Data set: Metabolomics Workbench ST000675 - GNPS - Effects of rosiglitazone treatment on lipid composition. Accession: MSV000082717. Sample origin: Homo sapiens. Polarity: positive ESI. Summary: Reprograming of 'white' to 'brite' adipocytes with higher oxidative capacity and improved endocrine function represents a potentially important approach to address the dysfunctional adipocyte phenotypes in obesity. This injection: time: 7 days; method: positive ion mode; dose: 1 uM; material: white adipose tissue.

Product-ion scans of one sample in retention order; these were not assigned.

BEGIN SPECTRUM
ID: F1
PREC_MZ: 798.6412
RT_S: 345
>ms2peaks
798.6352; 1000
483.3683; 783
507.3656; 712
745.5959; 463
763.6019; 416
575.5027; 255
781.6072; 175
227.1260; 133
489.3588; 111
525.3661; 82
593.5031; 63
524.3646; 49
184.0735; 48
313.2784; 45
453.3532; 43
592.4967; 40
591.4962; 37
391.2867; 31
780.6330; 30
605.4810; 29
493.3553; 28
245.1365; 27
END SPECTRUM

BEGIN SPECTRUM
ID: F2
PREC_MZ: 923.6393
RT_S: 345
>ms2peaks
923.6411; 1000
309.2794; 168
283.2605; 110
888.6284; 43
521.3935; 37
887.6273; 24
915.1262; 23
660.4561; 21
914.6385; 19
460.3658; 18
905.7753; 12
865.6096; 12
353.3130; 12
310.2922; 7
133.0844; 7
283.1690; 7
854.6632; 6
END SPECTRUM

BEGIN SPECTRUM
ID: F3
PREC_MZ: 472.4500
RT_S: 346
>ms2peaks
455.3912; 1000
88.1146; 777
472.4547; 496
247.1730; 261
235.1786; 191
219.2141; 61
88.0792; 58
149.1293; 25
END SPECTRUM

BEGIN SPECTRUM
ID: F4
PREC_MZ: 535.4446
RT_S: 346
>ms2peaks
445.3664; 1000
517.4454; 360
59.0655; 261
289.2816; 213
503.4089; 168
440.1234; 105
219.1754; 74
517.4849; 38
71.0863; 28
END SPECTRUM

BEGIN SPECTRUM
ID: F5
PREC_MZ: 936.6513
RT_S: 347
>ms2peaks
936.6490; 1000
309.2774; 247
928.1335; 109
883.7155; 8
901.7047; 8
635.4501; 7
778.5171; 7
133.0870; 6
725.5380; 6
589.4684; 6
327.1974; 6
883.6747; 5
END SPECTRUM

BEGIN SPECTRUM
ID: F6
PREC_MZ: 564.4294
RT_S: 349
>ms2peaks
564.4363; 1000
547.3997; 541
120.9949; 153
193.0165; 147
379.2068; 142
361.2009; 92
289.1859; 66
102.9836; 38
74.9933; 34
211.0229; 14
167.1829; 13
133.0817; 11
END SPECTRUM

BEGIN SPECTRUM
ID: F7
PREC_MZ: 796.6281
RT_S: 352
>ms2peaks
796.6174; 1000
779.5934; 610
523.3616; 394
761.5873; 341
591.4999; 253
483.3661; 144
505.3550; 122
279.2307; 64
743.5829; 58
227.1275; 56
467.3668; 47
184.0756; 38
481.3520; 27
607.4872; 25
507.3887; 23
509.3849; 23
465.3587; 22
297.2364; 21
522.3533; 20
493.3741; 19
487.3507; 16
521.3446; 16
END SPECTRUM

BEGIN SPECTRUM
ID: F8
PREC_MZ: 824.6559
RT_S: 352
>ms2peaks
789.6165; 1000
771.6152; 444
824.6619; 353
807.6201; 286
509.3870; 237
601.5223; 228
639.5302; 203
737.4422; 196
507.3675; 162
591.4996; 161
533.3806; 153
575.5039; 151
227.1251; 123
603.5353; 122
577.5147; 107
506.3552; 104
625.4974; 99
773.5875; 97
806.6035; 89
525.3780; 83
493.3796; 81
619.5249; 81
END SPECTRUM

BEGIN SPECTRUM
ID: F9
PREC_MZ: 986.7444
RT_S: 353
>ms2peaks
986.7373; 1000
926.5110; 119
589.4766; 32
607.4922; 31
968.7238; 28
505.3730; 23
677.4301; 20
313.2651; 18
661.4575; 16
277.2123; 15
917.7122; 13
275.2011; 13
293.2122; 12
479.3668; 11
468.3739; 11
453.3533; 11
605.4704; 11
523.3572; 10
495.3927; 10
493.3843; 10
467.3626; 9
591.4900; 8
END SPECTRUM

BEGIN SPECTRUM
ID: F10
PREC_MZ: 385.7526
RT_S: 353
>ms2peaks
293.1770; 1000
385.7554; 346
295.1950; 146
321.2060; 90
162.9466; 50
86.0985; 43
163.0209; 35
124.9965; 33
166.0607; 25
267.1576; 24
367.3401; 22
END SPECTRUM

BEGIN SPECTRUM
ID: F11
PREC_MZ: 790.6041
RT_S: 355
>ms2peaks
732.5525; 1000
790.6024; 249
184.0726; 148
369.3494; 44
605.5431; 28
END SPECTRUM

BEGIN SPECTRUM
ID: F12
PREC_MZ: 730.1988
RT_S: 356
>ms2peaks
184.0727; 1000
727.5740; 654
668.4828; 229
705.5905; 213
705.6100; 118
185.0820; 88
730.1968; 65
86.0994; 49
309.2788; 43
166.0678; 31
125.0024; 27
670.5081; 21
END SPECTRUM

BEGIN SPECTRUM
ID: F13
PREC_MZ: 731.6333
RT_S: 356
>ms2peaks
184.0731; 1000
185.0753; 229
186.0738; 138
453.3566; 130
573.4731; 109
729.5676; 103
713.5818; 81
503.3670; 51
124.9980; 47
713.6082; 41
479.3708; 33
END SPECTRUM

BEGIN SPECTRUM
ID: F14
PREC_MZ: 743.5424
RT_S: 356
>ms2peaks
732.5475; 1000
184.0717; 266
695.4579; 116
571.4691; 109
602.5204; 90
549.4883; 66
476.3148; 43
602.4993; 39
684.4683; 36
185.0773; 29
575.5045; 24
146.9870; 21
549.4727; 21
END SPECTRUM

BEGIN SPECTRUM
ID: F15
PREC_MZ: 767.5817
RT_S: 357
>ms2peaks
578.5213; 1000
626.5168; 195
577.5260; 182
184.0709; 164
732.5778; 102
625.5392; 94
754.5413; 84
592.5001; 69
476.3521; 62
624.5106; 59
750.5883; 58
480.3787; 52
750.5339; 52
185.0729; 50
468.4135; 46
475.3343; 41
734.5702; 38
714.5605; 38
309.2776; 33
479.3723; 31
750.5765; 26
732.5491; 26
END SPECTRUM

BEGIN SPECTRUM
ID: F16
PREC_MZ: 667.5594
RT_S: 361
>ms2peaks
667.5590; 1000
59.0638; 106
622.3209; 47
650.5093; 42
552.5170; 26
622.2949; 19
590.4825; 19
379.2965; 12
632.5115; 12
311.3073; 11
413.2726; 10
510.1891; 7
650.5305; 7
382.3068; 6
END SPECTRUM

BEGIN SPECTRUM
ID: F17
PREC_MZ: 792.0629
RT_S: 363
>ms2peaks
792.0623; 1000
606.5475; 572
733.5642; 503
184.0723; 384
783.5662; 300
784.5639; 236
758.5687; 234
369.3510; 233
782.5820; 211
783.0505; 207
309.2818; 193
370.3497; 144
605.5411; 131
283.2557; 116
604.5533; 106
310.2799; 99
405.3932; 98
604.5283; 91
603.5524; 87
283.2704; 75
783.5477; 64
605.5515; 58
END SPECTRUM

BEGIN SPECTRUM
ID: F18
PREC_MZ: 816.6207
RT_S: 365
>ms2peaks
758.5677; 1000
816.6198; 209
184.0731; 131
627.5339; 37
END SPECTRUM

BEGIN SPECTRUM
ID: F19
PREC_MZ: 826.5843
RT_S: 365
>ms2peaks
826.5878; 1000
309.2783; 238
818.0763; 120
627.5302; 41
791.6151; 37
535.3704; 28
575.5070; 24
773.5898; 21
739.4611; 21
497.3852; 20
641.5373; 19
773.6287; 19
791.6747; 18
809.5738; 17
535.4103; 15
641.5589; 14
633.4956; 13
277.2086; 11
549.4836; 11
511.3864; 10
553.3681; 10
591.5001; 10
END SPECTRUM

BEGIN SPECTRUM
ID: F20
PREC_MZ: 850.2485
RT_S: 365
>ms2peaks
850.2513; 1000
355.0694; 337
371.1025; 308
429.0883; 203
445.1160; 188
341.0178; 129
815.2021; 101
281.0526; 80
815.2322; 57
309.2793; 49
417.3734; 43
297.0787; 39
832.7059; 38
503.1131; 30
221.0869; 28
311.2895; 28
519.1246; 27
841.6122; 27
266.9950; 24
281.0328; 21
223.0601; 20
832.7328; 19
END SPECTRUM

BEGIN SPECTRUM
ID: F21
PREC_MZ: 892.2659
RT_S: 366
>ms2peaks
892.2632; 1000
309.2853; 747
800.6174; 437
759.5725; 426
184.0748; 349
760.6115; 213
760.5569; 213
609.4617; 95
END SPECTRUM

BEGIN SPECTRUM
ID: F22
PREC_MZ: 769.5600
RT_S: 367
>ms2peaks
758.5664; 1000
184.0721; 287
721.4667; 158
597.4814; 134
759.5828; 54
761.0272; 39
628.5076; 38
575.4935; 35
478.3314; 33
309.2771; 33
146.9829; 32
767.0840; 25
482.3752; 23
734.5776; 22
496.3404; 20
734.5499; 20
END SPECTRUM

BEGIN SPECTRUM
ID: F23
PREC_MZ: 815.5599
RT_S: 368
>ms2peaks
630.5543; 1000
629.5569; 148
629.5324; 104
508.3833; 67
468.3831; 60
797.5988; 34
780.5836; 33
780.6140; 33
756.4886; 33
798.5816; 22
762.6443; 22
746.6047; 22
END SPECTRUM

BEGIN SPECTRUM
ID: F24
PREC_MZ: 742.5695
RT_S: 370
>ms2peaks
742.5607; 1000
601.5095; 270
184.0731; 114
600.5034; 42
599.5034; 23
725.4086; 19
575.4992; 15
411.3143; 12
451.3003; 12
313.2763; 12
467.3680; 11
314.2770; 11
435.3085; 11
707.5550; 10
707.5245; 10
725.5950; 10
535.4391; 9
725.4380; 9
479.3387; 9
627.5278; 8
439.3572; 8
563.4516; 8
END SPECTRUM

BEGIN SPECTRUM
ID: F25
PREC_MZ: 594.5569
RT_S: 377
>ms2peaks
577.4423; 1000
59.0639; 746
559.4774; 599
313.2762; 448
297.2052; 437
59.0708; 130
151.1127; 104
END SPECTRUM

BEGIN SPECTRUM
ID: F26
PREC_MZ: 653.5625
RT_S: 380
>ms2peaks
618.5182; 1000
636.5342; 130
340.2959; 110
636.5121; 90
339.2951; 79
353.2672; 56
338.2798; 53
492.3745; 44
600.5129; 43
463.3756; 43
337.2729; 40
354.2795; 35
352.2185; 25
464.3657; 21
464.3868; 21
END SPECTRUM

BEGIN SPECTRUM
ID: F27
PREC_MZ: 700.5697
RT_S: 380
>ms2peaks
700.5654; 1000
665.5292; 391
495.4365; 242
483.3621; 234
427.3033; 193
227.1279; 171
455.3384; 125
559.5061; 52
683.4708; 44
364.2649; 42
337.2794; 41
399.2792; 36
335.2553; 35
511.4021; 31
337.2698; 29
171.1008; 27
365.2552; 26
683.5458; 24
602.5249; 22
257.2019; 16
427.2621; 14
309.2678; 12
END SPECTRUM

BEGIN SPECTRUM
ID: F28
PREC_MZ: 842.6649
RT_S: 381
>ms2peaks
784.5811; 1000
184.0729; 134
657.5729; 65
END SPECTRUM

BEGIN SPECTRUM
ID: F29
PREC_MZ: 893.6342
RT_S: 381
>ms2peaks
893.6462; 1000
835.5874; 140
858.6852; 132
309.2794; 105
590.4877; 65
840.6187; 58
840.6963; 58
834.5813; 58
795.4993; 56
619.4253; 50
311.2877; 47
310.2863; 35
858.6533; 29
59.0650; 23
876.5884; 20
END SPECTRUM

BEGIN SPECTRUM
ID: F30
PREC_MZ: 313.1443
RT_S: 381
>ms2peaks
149.0215; 1000
91.0547; 995
205.0830; 311
227.1870; 280
222.9035; 185
249.2650; 98
249.0066; 98
296.2229; 53
223.1400; 46
END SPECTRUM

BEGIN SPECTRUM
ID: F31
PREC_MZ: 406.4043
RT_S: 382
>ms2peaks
406.4097; 1000
371.3720; 615
207.0374; 204
323.1795; 170
84.0846; 87
265.1406; 38
END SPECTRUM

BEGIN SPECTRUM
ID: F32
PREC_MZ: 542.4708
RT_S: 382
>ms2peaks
542.4758; 1000
507.4417; 920
507.3372; 512
283.2226; 326
299.2550; 229
339.2874; 200
253.0306; 154
225.0028; 144
525.4601; 139
271.2212; 130
311.2600; 107
235.0324; 93
525.4374; 55
222.9882; 54
257.2021; 39
325.2851; 22
END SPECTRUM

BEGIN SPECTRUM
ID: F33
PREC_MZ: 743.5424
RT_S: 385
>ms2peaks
184.0733; 1000
602.5216; 951
185.0754; 163
601.5180; 93
124.9998; 26
741.1960; 24
503.3283; 23
END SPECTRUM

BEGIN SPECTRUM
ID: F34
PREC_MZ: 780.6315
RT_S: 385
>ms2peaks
489.3549; 1000
727.5801; 812
745.5923; 720
467.3740; 498
573.4908; 418
763.5880; 399
465.3593; 339
471.3471; 293
763.6201; 191
721.4570; 169
591.4942; 150
580.5297; 139
507.3727; 114
493.3839; 113
506.3587; 107
261.2195; 102
617.5057; 96
468.3677; 95
184.0767; 77
589.5032; 74
745.6400; 69
721.4313; 68
END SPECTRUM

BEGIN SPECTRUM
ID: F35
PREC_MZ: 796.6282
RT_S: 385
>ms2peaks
505.3485; 1000
467.3729; 888
589.4779; 629
184.0725; 547
489.3551; 516
761.5941; 457
523.3571; 278
727.5883; 257
465.3517; 239
277.2154; 210
745.5923; 198
743.5863; 188
778.6161; 187
573.4885; 178
579.5302; 141
313.2788; 96
591.4890; 94
577.5084; 84
471.3416; 84
779.5995; 75
619.5268; 72
607.5661; 70
END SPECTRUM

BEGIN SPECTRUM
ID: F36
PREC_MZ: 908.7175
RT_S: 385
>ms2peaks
908.7083; 1000
839.6754; 208
855.6701; 136
873.6709; 85
561.4416; 73
617.4347; 66
773.5970; 55
631.5561; 54
563.4649; 52
599.4285; 50
631.5797; 48
601.4449; 43
821.6327; 42
583.4249; 40
891.6816; 40
821.6729; 38
741.5653; 35
503.3220; 35
275.1986; 34
839.6378; 34
745.5632; 32
725.5763; 32
END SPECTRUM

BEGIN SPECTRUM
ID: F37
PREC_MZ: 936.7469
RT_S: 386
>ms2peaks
936.7403; 1000
883.6938; 216
589.4810; 104
867.7077; 89
865.6881; 81
627.4611; 80
901.6960; 71
783.6172; 47
573.4904; 41
765.6042; 41
611.4686; 30
277.2147; 29
607.4847; 29
605.4778; 27
849.6757; 26
801.6133; 25
645.4860; 24
591.4878; 23
755.6050; 22
609.4355; 22
645.4571; 22
849.7018; 21
END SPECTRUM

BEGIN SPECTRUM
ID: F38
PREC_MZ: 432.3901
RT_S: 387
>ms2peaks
432.3911; 1000
165.0911; 403
166.0947; 228
137.0952; 24
138.1017; 13
69.0725; 11
97.1012; 8
83.0869; 8
164.0844; 8
END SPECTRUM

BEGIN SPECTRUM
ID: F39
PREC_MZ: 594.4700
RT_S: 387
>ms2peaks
594.4707; 1000
489.3930; 263
297.2012; 178
407.3137; 125
405.3007; 104
381.2925; 104
577.4397; 99
377.2708; 94
577.4543; 50
489.4207; 46
433.3341; 43
243.2103; 43
283.2701; 35
487.0801; 30
299.2192; 30
461.3752; 30
59.0623; 21
299.2354; 18
381.3060; 13
END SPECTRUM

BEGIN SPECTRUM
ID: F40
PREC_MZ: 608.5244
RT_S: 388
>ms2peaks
608.5256; 1000
445.3660; 317
591.4989; 116
427.3394; 57
591.3492; 48
289.2866; 47
429.3704; 45
307.3006; 42
351.2668; 37
430.3831; 37
339.2716; 37
399.3629; 32
337.2676; 29
417.3639; 24
351.2469; 22
88.1141; 19
137.0958; 19
193.0790; 17
430.3741; 16
427.3686; 16
121.0949; 13
590.4555; 10
END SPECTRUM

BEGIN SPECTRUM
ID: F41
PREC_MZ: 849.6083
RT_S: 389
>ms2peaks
849.6148; 1000
762.5969; 988
761.5970; 224
504.3359; 127
761.5756; 126
184.0674; 126
760.6077; 78
519.3962; 64
309.2768; 50
520.4116; 48
576.5111; 42
832.5794; 41
814.5957; 40
796.5932; 40
780.5890; 39
767.5678; 39
311.3005; 37
131.0867; 32
831.6132; 30
625.5289; 26
548.3645; 25
831.5677; 20
END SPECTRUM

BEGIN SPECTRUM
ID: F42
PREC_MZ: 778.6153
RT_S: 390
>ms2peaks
761.5887; 1000
778.6165; 634
505.3547; 401
467.3719; 312
589.4814; 310
277.2146; 104
465.3575; 48
179.1418; 43
479.3464; 42
617.5281; 28
743.5837; 27
579.5399; 26
493.3951; 26
507.3661; 25
479.3210; 24
591.4896; 24
606.5510; 21
593.5475; 21
END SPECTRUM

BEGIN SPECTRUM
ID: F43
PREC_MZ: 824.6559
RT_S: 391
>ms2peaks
824.6528; 1000
789.6192; 190
807.6215; 101
525.3828; 86
523.3605; 69
533.3857; 67
807.6484; 56
577.5214; 52
551.3975; 51
505.3443; 46
493.3892; 45
511.3899; 45
771.6115; 42
509.3814; 40
551.3689; 40
617.5155; 38
747.5789; 37
507.3849; 31
507.3583; 29
277.2159; 25
577.4989; 25
279.2310; 24
END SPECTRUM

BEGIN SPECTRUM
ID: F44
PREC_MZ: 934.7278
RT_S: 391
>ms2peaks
934.7239; 1000
865.6882; 283
881.6743; 204
899.6921; 129
589.4771; 104
799.6042; 88
643.4568; 86
781.6026; 71
625.4456; 68
609.4531; 61
605.4734; 57
587.4699; 53
775.5568; 48
847.6780; 39
543.3605; 39
277.2144; 36
863.6666; 34
275.2021; 33
591.4587; 26
293.2121; 25
783.5919; 23
759.5682; 23
END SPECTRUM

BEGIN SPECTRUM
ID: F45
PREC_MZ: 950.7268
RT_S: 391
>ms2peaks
950.7278; 1000
881.6871; 132
865.6884; 127
589.4822; 88
587.4700; 44
625.4451; 39
609.4522; 31
603.4615; 28
863.6670; 28
811.5999; 27
879.6624; 27
291.1937; 26
605.4758; 26
277.2143; 26
275.2014; 25
643.4630; 23
621.4660; 18
729.5249; 18
659.4439; 17
847.6837; 17
641.4383; 17
591.5084; 17
END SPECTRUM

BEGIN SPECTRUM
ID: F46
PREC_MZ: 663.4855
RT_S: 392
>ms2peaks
309.2787; 1000
663.4890; 964
310.2912; 33
645.5897; 30
265.2466; 29
265.2587; 23
END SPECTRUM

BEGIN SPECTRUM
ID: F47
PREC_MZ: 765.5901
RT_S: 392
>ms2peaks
580.5349; 1000
579.5316; 102
184.0714; 33
186.0763; 26
END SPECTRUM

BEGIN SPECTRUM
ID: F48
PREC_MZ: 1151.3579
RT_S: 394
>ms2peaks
782.5560; 1000
760.5783; 603
723.4928; 418
309.2781; 412
760.6027; 279
1133.8462; 155
758.1255; 63
504.3325; 26
END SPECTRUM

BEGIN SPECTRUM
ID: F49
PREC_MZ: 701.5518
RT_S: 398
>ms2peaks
338.2765; 1000
337.2731; 962
364.2598; 515
560.5104; 480
365.2635; 415
311.2589; 72
461.2848; 66
683.5141; 63
312.2597; 61
460.2816; 57
279.2663; 49
559.5065; 48
266.2847; 47
280.2712; 47
267.2878; 39
391.2783; 37
390.2761; 30
542.4979; 26
END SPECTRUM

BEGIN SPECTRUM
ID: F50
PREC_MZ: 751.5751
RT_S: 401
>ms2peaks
362.2771; 1000
361.2735; 885
390.2773; 731
610.5271; 713
391.2794; 663
388.2929; 144
733.5273; 126
485.2847; 109
387.2887; 107
484.2780; 71
203.1791; 60
609.5193; 60
292.2961; 59
464.3132; 39
269.2231; 38
364.2654; 37
365.2669; 37
592.4913; 34
133.1033; 32
293.3013; 32
270.2291; 30
END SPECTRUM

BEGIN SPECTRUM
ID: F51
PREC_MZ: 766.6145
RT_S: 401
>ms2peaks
766.6134; 1000
493.3509; 755
581.5400; 619
749.5888; 565
625.5120; 507
591.4962; 383
453.3564; 379
579.5306; 112
279.2325; 97
479.3582; 82
580.5199; 69
475.3478; 48
580.5511; 45
309.2888; 45
465.3231; 43
748.5918; 37
731.6104; 37
467.3282; 33
577.5268; 33
573.4773; 33
521.3534; 31
493.4394; 30
END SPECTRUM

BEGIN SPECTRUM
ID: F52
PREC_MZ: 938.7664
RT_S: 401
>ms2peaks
885.7089; 1000
629.4761; 564
867.7040; 536
869.7181; 471
589.4796; 467
851.7054; 465
575.5032; 425
591.4898; 420
921.5083; 400
613.4750; 261
491.3744; 226
839.7148; 218
903.7367; 213
467.3742; 206
771.6099; 189
547.4047; 167
763.6053; 162
771.5883; 141
611.4615; 134
505.3899; 130
587.4649; 125
921.7291; 124
END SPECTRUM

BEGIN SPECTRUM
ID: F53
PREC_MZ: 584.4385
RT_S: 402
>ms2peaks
521.5185; 1000
549.4758; 827
283.2697; 491
309.2822; 416
584.4304; 353
264.2719; 336
507.3436; 219
265.2696; 198
575.9326; 175
309.3048; 128
567.4302; 116
309.2704; 86
520.5146; 55
497.2672; 54
END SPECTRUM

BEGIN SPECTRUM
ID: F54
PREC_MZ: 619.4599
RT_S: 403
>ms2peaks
309.2790; 1000
619.4647; 985
247.2317; 56
353.3118; 33
602.4958; 33
610.9454; 22
135.1117; 21
END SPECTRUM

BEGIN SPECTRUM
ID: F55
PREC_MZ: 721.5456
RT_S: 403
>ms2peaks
721.5541; 1000
580.5259; 798
578.5188; 232
579.5244; 218
184.0728; 175
606.5485; 43
186.0791; 31
185.0773; 28
577.5103; 25
END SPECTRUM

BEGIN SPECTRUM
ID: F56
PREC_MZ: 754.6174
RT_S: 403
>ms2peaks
754.6121; 1000
467.3695; 164
439.3379; 136
463.3365; 129
481.3509; 95
565.4734; 94
613.5388; 88
719.5685; 87
509.3832; 52
736.6054; 46
425.3219; 39
737.5810; 37
491.3632; 36
547.4456; 34
309.2601; 30
611.5317; 26
383.2431; 25
229.1456; 24
547.4707; 22
235.2004; 21
593.5032; 21
589.5008; 20
END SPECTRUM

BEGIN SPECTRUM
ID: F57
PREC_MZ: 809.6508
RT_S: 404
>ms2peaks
750.5076; 1000
184.0726; 980
626.5139; 761
774.6274; 243
604.5407; 170
494.3928; 164
625.5152; 130
791.6293; 124
756.6157; 89
146.9816; 87
749.5182; 74
493.3888; 70
492.3714; 65
602.5231; 60
517.3845; 59
END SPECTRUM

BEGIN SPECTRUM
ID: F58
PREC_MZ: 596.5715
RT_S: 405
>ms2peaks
325.2358; 1000
596.5685; 946
353.2669; 663
519.4385; 618
379.2827; 245
561.4844; 173
59.0650; 146
561.4631; 97
435.3405; 92
381.2996; 86
339.2811; 82
299.2151; 81
209.1910; 76
338.2731; 76
579.4587; 75
337.2693; 55
520.5087; 54
463.3794; 51
579.4990; 50
237.2181; 41
409.3353; 39
121.1006; 38
END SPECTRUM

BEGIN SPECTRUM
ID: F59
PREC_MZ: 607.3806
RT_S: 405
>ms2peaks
572.4752; 1000
590.4841; 505
495.2642; 315
311.2564; 290
312.2596; 287
551.3267; 187
336.2617; 135
439.2001; 124
335.2588; 113
337.2730; 112
571.4744; 93
309.2423; 87
589.4822; 85
383.1345; 74
338.2808; 67
243.2089; 60
261.2194; 54
307.2353; 50
589.4669; 31
327.0780; 29
262.2290; 27
136.1175; 27
END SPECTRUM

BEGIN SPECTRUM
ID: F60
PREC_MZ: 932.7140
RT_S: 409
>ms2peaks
932.7097; 1000
897.6713; 135
881.6815; 118
603.4628; 90
605.4749; 84
659.4486; 83
625.4453; 78
641.4407; 62
915.6859; 60
589.4792; 53
811.6003; 34
293.2100; 33
797.5823; 29
587.4654; 27
879.6595; 25
914.7100; 22
573.4836; 21
863.6929; 18
291.1939; 17
797.6202; 16
759.5758; 14
863.6677; 13
END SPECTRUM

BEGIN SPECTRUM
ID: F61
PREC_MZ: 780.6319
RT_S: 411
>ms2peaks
780.6276; 1000
507.3650; 547
763.6033; 402
591.4986; 380
467.3705; 289
279.2325; 48
745.5953; 42
493.3896; 32
465.3566; 32
479.3387; 30
573.4785; 25
762.6191; 17
745.5654; 17
489.3646; 16
313.2771; 15
481.3570; 14
183.1404; 14
463.3427; 13
367.2445; 12
491.3713; 12
509.3816; 11
END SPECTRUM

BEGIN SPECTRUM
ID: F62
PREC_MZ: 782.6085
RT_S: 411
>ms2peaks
782.6080; 1000
765.6164; 107
509.3657; 77
184.0718; 77
641.5526; 59
575.5067; 59
491.3752; 53
467.3711; 49
747.5687; 44
508.3776; 42
465.3478; 40
593.5032; 39
592.4937; 38
453.3574; 34
521.4520; 31
507.3593; 31
641.5235; 30
469.3705; 29
509.3410; 29
765.5815; 28
589.4828; 27
463.3454; 26
END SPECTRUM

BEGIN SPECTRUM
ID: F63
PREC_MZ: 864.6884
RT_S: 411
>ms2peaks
565.4022; 1000
829.6450; 798
603.5290; 735
547.4022; 716
847.6620; 622
811.6346; 477
549.4201; 337
734.5479; 292
535.4396; 291
561.4570; 241
559.4276; 227
545.3820; 224
563.3419; 213
846.7017; 209
573.4097; 201
691.5411; 189
591.4920; 175
575.4302; 172
811.6648; 171
533.4205; 166
283.1512; 161
551.4262; 140
END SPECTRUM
